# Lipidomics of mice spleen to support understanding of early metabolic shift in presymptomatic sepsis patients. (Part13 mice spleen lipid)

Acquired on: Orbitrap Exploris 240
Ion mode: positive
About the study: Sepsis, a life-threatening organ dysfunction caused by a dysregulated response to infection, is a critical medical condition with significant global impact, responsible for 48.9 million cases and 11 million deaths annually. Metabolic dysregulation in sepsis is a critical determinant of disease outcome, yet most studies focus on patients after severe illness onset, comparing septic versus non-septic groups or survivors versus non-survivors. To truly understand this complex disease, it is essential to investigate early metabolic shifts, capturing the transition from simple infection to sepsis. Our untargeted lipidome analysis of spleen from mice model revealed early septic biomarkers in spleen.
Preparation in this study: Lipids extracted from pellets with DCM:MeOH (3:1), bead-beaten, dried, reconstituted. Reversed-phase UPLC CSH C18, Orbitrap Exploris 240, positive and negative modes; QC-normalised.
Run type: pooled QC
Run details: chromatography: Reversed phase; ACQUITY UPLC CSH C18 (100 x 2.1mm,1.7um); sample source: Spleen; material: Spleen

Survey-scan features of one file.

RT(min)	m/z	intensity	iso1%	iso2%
14.30	278.834	7.2e5	-	-
14.30	565.567	6.5e5	-	-
14.30	1099.217	6.3e5	-	-
14.30	777.232	6.0e5	-	-
14.31	1156.395	6.9e6	100	102
14.31	1115.516	4.7e6	95	61
14.31	1115.483	3.7e6	91	-
14.31	1115.226	3.3e6	-	-
14.31	299.062	3.3e6	-	-
14.31	359.029	3.1e6	-	-
14.31	1037.268	3.1e6	86	98
14.31	355.070	2.9e6	-	-
14.31	1099.328	2.5e6	79	63
14.31	1155.383	2.3e6	-	-
14.31	1115.562	2.2e6	80	-
14.31	640.588	1.8e6	51	-
14.31	1141.367	1.7e6	-	-
14.31	1355.337	1.6e6	-	-
14.31	285.010	1.5e6	-	-
14.31	645.543	1.3e6	-	-
14.31	1445.382	1.2e6	-	-
14.31	1042.265	1.2e6	-	-
14.31	721.595	8.9e5	-	-
14.31	1178.299	8.9e5	-	-
14.31	716.641	8.7e5	-	-
14.31	1329.318	8.4e5	56	-
14.31	1103.328	8.2e5	-	-
14.31	1448.259	8.2e5	-	-
14.31	278.843	8.0e5	-	-
14.31	281.052	8.0e5	-	-
14.31	279.093	7.8e5	-	-
14.31	278.593	7.7e5	-	-
14.31	852.249	7.4e5	-	-
14.31	279.342	7.0e5	-	-
14.31	438.378	6.4e5	-	-
14.31	1430.236	6.2e5	-	-
14.31	372.102	5.6e5	-	-
14.32	1391.190	1.6e6	-	-
14.32	415.037	7.9e5	-	-
14.32	850.251	7.4e5	-	-
